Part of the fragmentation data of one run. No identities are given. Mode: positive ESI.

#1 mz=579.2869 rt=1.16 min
**LESS ABUNDANT** 313.317 / 579.288
**ABUNDANT** 301.140

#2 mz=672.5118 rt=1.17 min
**LOW ABUNDANCE** 543.203 / 581.229 / 599.219 / 655.432
**LESS ABUNDANT** 531.369 / 565.202 / 581.199 / 599.252 / 612.306 / 621.280 / 637.272 / 655.273
**ABUNDANT** 274.274 / 655.310 / 672.503

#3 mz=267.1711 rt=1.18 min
**LESS ABUNDANT** 80.978 / 155.047 / 211.109
**ABUNDANT** 98.985 / 267.173

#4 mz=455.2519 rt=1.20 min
**LOW ABUNDANCE** 228.233 / 304.257
**LESS ABUNDANT** 438.353
**ABUNDANT** 59.063 / 455.256

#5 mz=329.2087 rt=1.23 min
**LOW ABUNDANCE** 98.984
**ABUNDANT** 268.263 / 329.207

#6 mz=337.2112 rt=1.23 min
**LOW ABUNDANCE** 159.115 / 216.945 / 254.111 / 319.239
**ABUNDANT** 59.063 / 337.211

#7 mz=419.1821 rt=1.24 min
**LOW ABUNDANCE** 59.068 / 96.086 / 123.114 / 133.088 / 149.025 / 150.100 / 159.114 / 177.118 / 184.074 / 206.200 / 296.894 / 299.099 / 358.961 / 359.208 / 365.326 / 383.319 / 399.325 / 400.331 / 401.313 / 401.339 / 402.315
**ABUNDANT** 419.184

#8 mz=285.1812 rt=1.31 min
**LOW ABUNDANCE** 99.076 / 100.037 / 143.083 / 155.029 / 155.037 / 169.086 / 181.018 / 184.099 / 225.213 / 239.180 / 240.248 / 243.124 / 243.134 / 249.188 / 267.174 / 268.223
**LESS ABUNDANT** 59.067 / 142.087 / 201.119 / 227.175 / 240.234
**ABUNDANT** 285.182

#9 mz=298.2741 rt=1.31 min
**LOW ABUNDANCE** 57.073 / 81.072 / 147.120 / 161.134 / 196.984 / 197.128 / 207.088 / 245.235 / 256.178 / 256.220
**LESS ABUNDANT** 121.099 / 149.022 / 150.028 / 151.029 / 239.131 / 263.233 / 281.161 / 281.253
**ABUNDANT** 256.964 / 280.264 / 298.276

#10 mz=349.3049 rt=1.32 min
**LOW ABUNDANCE** 98.984 / 114.060 / 149.029 / 177.092 / 265.170 / 296.240 / 296.918 / 331.202 / 331.942
**LESS ABUNDANT** 71.061 / 84.081 / 247.952 / 289.212 / 332.186 / 332.271
**ABUNDANT** 59.063 / 349.304

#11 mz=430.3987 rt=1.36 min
**LOW ABUNDANCE** 60.067 / 88.112 / 102.132 / 127.080 / 133.067 / 161.094 / 206.998 / 302.247 / 367.290 / 370.001 / 394.296 / 395.304 / 412.307 / 413.203 / 413.257 / 413.288 / 413.306
**LESS ABUNDANT** 412.332 / 413.341
**ABUNDANT** 59.064 / 430.397

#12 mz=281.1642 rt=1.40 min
**LOW ABUNDANCE** 205.082 / 263.234
**LESS ABUNDANT** 122.034 / 123.034 / 206.090 / 207.091
**ABUNDANT** 149.023 / 150.027 / 151.028 / 281.161

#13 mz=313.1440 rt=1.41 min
**LOW ABUNDANCE** 59.067 / 142.162 / 172.169 / 211.150 / 211.206 / 229.146 / 239.060 / 271.945
**LESS ABUNDANT** 169.100 / 212.136 / 267.206
**ABUNDANT** 91.055 / 149.022 / 205.086 / 268.262 / 313.140

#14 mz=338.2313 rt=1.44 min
**LOW ABUNDANCE** 280.201 / 321.234 / 321.257
**LESS ABUNDANT** 88.118 / 141.073 / 145.093 / 149.020 / 256.963 / 278.955 / 279.166 / 280.152 / 303.228
**ABUNDANT** 59.063 / 60.065 / 60.082

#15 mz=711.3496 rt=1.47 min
**LOW ABUNDANCE** 59.066 / 184.075
**ABUNDANT** 711.349

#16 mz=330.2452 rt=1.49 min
**LOW ABUNDANCE** 239.064 / 241.201 / 263.237 / 277.227 / 295.156 / 295.265 / 313.265
**LESS ABUNDANT** 205.085 / 226.255 / 284.244 / 313.219
**ABUNDANT** 91.055 / 149.024 / 313.144 / 330.244

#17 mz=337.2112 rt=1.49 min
**LOW ABUNDANCE** 279.106 / 320.238 / 320.283
**ABUNDANT** 59.063 / 337.210

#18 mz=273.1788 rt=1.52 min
**LOW ABUNDANCE** 81.070 / 100.074 / 115.077 / 123.114 / 143.083 / 171.112 / 214.172 / 231.175 / 238.148 / 255.244 / 256.199
**LESS ABUNDANT** 59.063 / 185.126 / 238.222 / 255.209 / 256.266
**ABUNDANT** 256.229 / 273.177

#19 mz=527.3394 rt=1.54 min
**LOW ABUNDANCE** 81.045 / 119.086 / 126.033 / 426.156 / 467.121 / 467.144 / 510.402
**ABUNDANT** 122.070 / 406.279 / 527.337

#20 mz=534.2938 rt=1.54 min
**LOW ABUNDANCE** 104.107 / 184.072 / 437.376 / 454.407
**LESS ABUNDANT** 475.224
**ABUNDANT** 534.287

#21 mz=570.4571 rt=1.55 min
**LOW ABUNDANCE** 57.074 / 71.086 / 89.061 / 117.088 / 133.089 / 141.161 / 175.127 / 184.073 / 185.188 / 221.142 / 229.212 / 245.210 / 273.241 / 273.262 / 303.256 / 361.311 / 371.223 / 419.332 / 431.152 / 477.378
**LESS ABUNDANT** 553.423
**ABUNDANT** 570.451

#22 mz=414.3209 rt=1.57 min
**LOW ABUNDANCE** 89.061 / 133.085 / 177.110 / 247.205
**LESS ABUNDANT** 121.065 / 165.089 / 209.118 / 291.230
**ABUNDANT** 271.153 / 397.293 / 414.318

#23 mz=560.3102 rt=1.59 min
**LOW ABUNDANCE** 162.955 / 339.279 / 339.302 / 403.243 / 500.318 / 519.294 / 525.894 / 543.373 / 543.396
**LESS ABUNDANT** 501.234
**ABUNDANT** 560.304

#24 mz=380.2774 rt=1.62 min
**LOW ABUNDANCE** 89.065 / 195.125 / 229.212 / 233.069 / 279.099 / 338.974
**LESS ABUNDANT** 149.026 / 251.045 / 251.092 / 279.164 / 320.252
**ABUNDANT** 102.127 / 363.309 / 380.276

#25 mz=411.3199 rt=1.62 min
**LOW ABUNDANCE** 60.068 / 97.078 / 102.134 / 342.253 / 351.218 / 393.285
**LESS ABUNDANT** 268.262 / 329.171 / 393.264 / 394.376
**ABUNDANT** 59.064 / 411.317

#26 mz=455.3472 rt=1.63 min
**LOW ABUNDANCE** 71.086 / 198.056 / 397.296 / 437.312 / 438.279
**LESS ABUNDANT** 59.063 / 283.284 / 313.272 / 394.242 / 395.192 / 414.266 / 437.276 / 437.294
**ABUNDANT** 88.114 / 314.277 / 350.302 / 455.350

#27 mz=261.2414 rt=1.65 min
**LOW ABUNDANCE** 54.988
**LESS ABUNDANT** 99.982 / 107.073 / 140.010 / 141.012 / 158.997 / 200.035 / 201.068 / 201.074 / 220.074 / 244.174
**ABUNDANT** 98.978 / 159.031 / 160.001 / 201.030

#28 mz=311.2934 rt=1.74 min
**LESS ABUNDANT** 59.061 / 91.051 / 101.059 / 105.072 / 123.121 / 127.079 / 151.145 / 164.116 / 205.099 / 206.100 / 219.208 / 220.181 / 238.114 / 269.143 / 276.210 / 293.199 / 293.281 / 294.182
**ABUNDANT** 95.090 / 221.114 / 293.176 / 294.206

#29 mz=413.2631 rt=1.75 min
**LOW ABUNDANCE** 88.112 / 111.043 / 157.110 / 279.112 / 294.182 / 336.323 / 368.314
**LESS ABUNDANT** 59.063 / 133.063 / 282.283 / 301.137 / 353.187 / 353.219 / 377.277 / 395.288
**ABUNDANT** 293.177 / 413.265

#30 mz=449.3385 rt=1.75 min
**LOW ABUNDANCE** 111.074 / 133.084 / 282.170 / 329.222 / 391.218 / 431.336
**LESS ABUNDANT** 89.057 / 196.115 / 337.025 / 341.218 / 393.061 / 396.311 / 414.309 / 432.278 / 432.287 / 432.330 / 432.370
**ABUNDANT** 59.063 / 432.255 / 449.334

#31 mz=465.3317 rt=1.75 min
**LOW ABUNDANCE** 102.128 / 179.047 / 186.998 / 208.029 / 209.066 / 220.119 / 223.141 / 237.158 / 259.013 / 281.103 / 301.140 / 313.136 / 325.281 / 331.143 / 331.162 / 405.260 / 405.326
**LESS ABUNDANT** 235.149
**ABUNDANT** 59.063 / 465.332

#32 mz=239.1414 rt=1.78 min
**LOW ABUNDANCE** 77.045 / 102.135 / 128.038 / 155.056 / 180.977 / 180.986
**LESS ABUNDANT** 59.067 / 84.079 / 127.054 / 127.081 / 170.083 / 197.138 / 221.135 / 222.122
**ABUNDANT** 105.036 / 163.077 / 197.091 / 239.139

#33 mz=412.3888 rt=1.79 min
**LOW ABUNDANCE** 269.277
**LESS ABUNDANT** 88.115 / 132.143 / 233.189 / 269.261 / 292.307 / 330.155 / 352.218 / 395.297 / 395.374
**ABUNDANT** 59.062 / 293.182 / 394.326 / 395.088

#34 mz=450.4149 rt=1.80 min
**LOW ABUNDANCE** 59.073 / 147.086 / 153.081 / 307.114 / 361.286 / 367.183 / 397.286
**LESS ABUNDANT** 59.063 / 282.279 / 283.166 / 396.285 / 397.310 / 433.148 / 433.164 / 433.198 / 433.220 / 433.306 / 433.336
**ABUNDANT** 88.113 / 415.322 / 433.254 / 450.411

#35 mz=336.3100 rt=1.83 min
**LESS ABUNDANT** 89.061 / 133.086
**ABUNDANT** 151.096 / 319.286 / 336.313

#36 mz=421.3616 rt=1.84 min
**LOW ABUNDANCE** 79.059 / 143.158 / 171.123 / 198.956 / 231.019 / 240.990 / 326.040 / 403.321 / 403.340
**LESS ABUNDANT** 59.065 / 143.111 / 256.998 / 361.149 / 362.219
**ABUNDANT** 421.364

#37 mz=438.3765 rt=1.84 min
**LOW ABUNDANCE** 89.059 / 131.110 / 147.102 / 261.040 / 262.046 / 295.275 / 296.155 / 315.273 / 319.182 / 377.119
**LESS ABUNDANT** 133.084 / 229.213 / 239.147 / 287.260 / 294.278 / 295.282 / 378.128 / 385.346 / 403.309
**ABUNDANT** 421.350 / 438.373

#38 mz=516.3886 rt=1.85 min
**LOW ABUNDANCE** 87.046 / 119.084 / 133.086 / 175.098 / 231.119 / 305.241 / 327.285 / 329.195 / 365.202 / 456.320 / 457.287 / 457.311 / 481.364 / 499.252 / 499.273 / 499.390
**LESS ABUNDANT** 245.137 / 359.201 / 481.348 / 499.326 / 499.363
**ABUNDANT** 516.383

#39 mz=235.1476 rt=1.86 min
**LOW ABUNDANCE** 98.974
**LESS ABUNDANT** 57.073 / 179.107 / 189.068 / 203.085 / 218.106 / 219.121
**ABUNDANT** 205.096 / 220.124

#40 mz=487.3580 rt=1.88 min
**LOW ABUNDANCE** 59.061 / 149.066 / 157.067 / 302.317 / 343.195 / 367.187 / 367.215 / 427.238 / 469.356 / 485.806
**LESS ABUNDANT** 219.053 / 353.122
**ABUNDANT** 487.356

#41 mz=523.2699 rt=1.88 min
**LOW ABUNDANCE** 104.106 / 105.110 / 185.069 / 185.079 / 339.291 / 505.335
**LESS ABUNDANT** 59.062 / 184.073 / 505.352
**ABUNDANT** 523.264

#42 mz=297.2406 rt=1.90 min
**LOW ABUNDANCE** 121.029 / 279.159
**LESS ABUNDANT** 205.089 / 206.088 / 280.261
**ABUNDANT** 149.022 / 150.026 / 280.163 / 297.241

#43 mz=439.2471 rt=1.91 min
**LOW ABUNDANCE** 88.116 / 105.068 / 119.083 / 133.063 / 133.098 / 159.114 / 161.131 / 199.106 / 217.124 / 288.257 / 295.282 / 296.278 / 305.168 / 386.351 / 394.368
**LESS ABUNDANT** 135.080 / 207.099 / 263.124 / 319.191 / 379.215 / 422.358
**ABUNDANT** 439.245

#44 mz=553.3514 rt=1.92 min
**LOW ABUNDANCE** 81.045 / 89.116 / 126.037 / 177.083 / 419.168 / 432.280
**LESS ABUNDANT** 88.114 / 122.070 / 432.298
**ABUNDANT** 553.351

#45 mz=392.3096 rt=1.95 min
**LOW ABUNDANCE** 195.126 / 280.154 / 332.211 / 375.301
**LESS ABUNDANT** 167.035 / 168.041 / 205.084 / 276.190 / 279.161 / 280.172 / 374.302
**ABUNDANT** 149.022 / 150.028 / 262.178

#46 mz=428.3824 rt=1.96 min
**LOW ABUNDANCE** 88.114 / 121.067 / 165.095 / 276.157 / 293.169 / 294.186 / 327.084 / 367.977 / 368.032 / 368.217 / 369.131 / 392.310 / 411.287 / 411.304 / 411.342
**LESS ABUNDANT** 59.064 / 271.153 / 410.352
**ABUNDANT** 309.280 / 428.379

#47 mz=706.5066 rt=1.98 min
**LOW ABUNDANCE** 133.081 / 263.093
**LESS ABUNDANT** 87.045 / 104.103 / 184.072 / 234.907 / 259.167 / 278.053 / 300.294 / 543.155 / 548.300 / 668.251 / 670.259
**ABUNDANT** 532.338 / 603.200 / 646.277

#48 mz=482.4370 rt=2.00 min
**LOW ABUNDANCE** 239.148
**LESS ABUNDANT** 89.061 / 133.086 / 177.111
**ABUNDANT** 283.175 / 465.377

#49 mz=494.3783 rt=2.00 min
**LESS ABUNDANT** 185.135 / 238.185 / 279.131 / 283.172 / 295.216 / 323.312 / 336.187 / 353.304 / 434.250 / 434.277 / 476.248 / 477.280 / 477.315
**ABUNDANT** 88.112 / 143.113 / 184.073 / 185.073 / 322.032 / 377.094 / 378.091 / 434.154 / 476.224

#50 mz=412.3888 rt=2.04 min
**LOW ABUNDANCE** 69.071 / 100.112 / 133.066 / 134.068 / 228.202 / 269.142 / 338.303 / 352.322 / 376.325 / 395.328
**LESS ABUNDANT** 394.306
**ABUNDANT** 59.064 / 412.388

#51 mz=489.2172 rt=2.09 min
**LESS ABUNDANT** 147.020
**ABUNDANT** 321.028 / 377.090 / 433.153 / 489.216

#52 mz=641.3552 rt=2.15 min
**LOW ABUNDANCE** 59.063
**LESS ABUNDANT** 531.272 / 565.491
**ABUNDANT** 111.093 / 641.356

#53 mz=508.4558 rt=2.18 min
**LOW ABUNDANCE** 377.083 / 379.118 / 434.143
**LESS ABUNDANT** 88.114 / 321.024 / 322.032 / 323.033 / 434.169 / 435.150 / 435.168 / 491.311
**ABUNDANT** 378.093 / 379.097 / 491.221 / 508.451

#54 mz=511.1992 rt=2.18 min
**LOW ABUNDANCE** 59.062 / 104.109 / 125.002 / 185.076 / 258.110 / 293.196 / 426.158 / 433.226 / 451.211 / 476.248 / 493.333 / 493.352 / 493.371
**LESS ABUNDANT** 184.073 / 455.128 / 455.147
**ABUNDANT** 511.195

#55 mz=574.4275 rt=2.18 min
**LOW ABUNDANCE** 88.117 / 223.134 / 278.279 / 454.184 / 473.300 / 533.176 / 572.567
**LESS ABUNDANT** 184.075 / 205.085
**ABUNDANT** 149.024 / 279.157 / 574.424

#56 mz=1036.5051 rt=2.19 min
**LOW ABUNDANCE** 119.085 / 263.129 / 397.196 / 529.579
**ABUNDANT** 531.268 / 548.301 / 1036.506

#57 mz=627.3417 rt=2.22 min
**LOW ABUNDANCE** 567.222
**LESS ABUNDANT** 219.176 / 301.146 / 610.263 / 610.296 / 610.347 / 610.375
**ABUNDANT** 97.076 / 220.174 / 371.250 / 567.174

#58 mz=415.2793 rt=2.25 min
**LOW ABUNDANCE** 285.193 / 296.199 / 312.289 / 313.206 / 355.246
**LESS ABUNDANT** 119.087 / 355.216 / 397.306
**ABUNDANT** 295.193 / 415.279

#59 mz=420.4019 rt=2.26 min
**LOW ABUNDANCE** 335.184
**LESS ABUNDANT** 88.112 / 300.185 / 313.003 / 325.042 / 385.344 / 403.149 / 403.300 / 403.327
**ABUNDANT** 171.136 / 420.401

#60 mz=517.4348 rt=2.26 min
**LOW ABUNDANCE** 122.072 / 296.194 / 396.279 / 396.301 / 397.186 / 405.127 / 415.201 / 437.217 / 457.165 / 457.200 / 457.235 / 457.332 / 458.268 / 459.171 / 459.201 / 461.183 / 482.380 / 500.303 / 515.727 / 515.796
**LESS ABUNDANT** 59.063
**ABUNDANT** 517.433

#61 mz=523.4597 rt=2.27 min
**LOW ABUNDANCE** 59.064 / 202.154 / 402.341 / 491.432
**LESS ABUNDANT** 322.310
**ABUNDANT** 523.456

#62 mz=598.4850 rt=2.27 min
**LOW ABUNDANCE** 185.187 / 226.182 / 227.185 / 229.216 / 320.130 / 331.278 / 389.324 / 407.339 / 478.262 / 542.316 / 557.429 / 557.451 / 562.200 / 563.497 / 579.509 / 580.462 / 581.183
**LESS ABUNDANT** 273.241 / 580.514 / 581.456
**ABUNDANT** 581.239 / 598.488

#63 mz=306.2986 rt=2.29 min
**LOW ABUNDANCE** 276.286
**LESS ABUNDANT** 289.214
**ABUNDANT** 89.061 / 107.070 / 289.275 / 306.297

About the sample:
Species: Homo sapiens
Dose: 200 uM
Method: positive mode QTOF
Medium: delipidated serum DMEM
Material: cells
Time: 24 hours
Treatment: BSA-oleic acid
Genotype: LOC antisense knockdown
Strain: HuH-7_Lok
Study: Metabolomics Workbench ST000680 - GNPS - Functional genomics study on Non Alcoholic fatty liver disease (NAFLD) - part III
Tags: Metabolomics Workbench, ST000680, MS analysis
Repository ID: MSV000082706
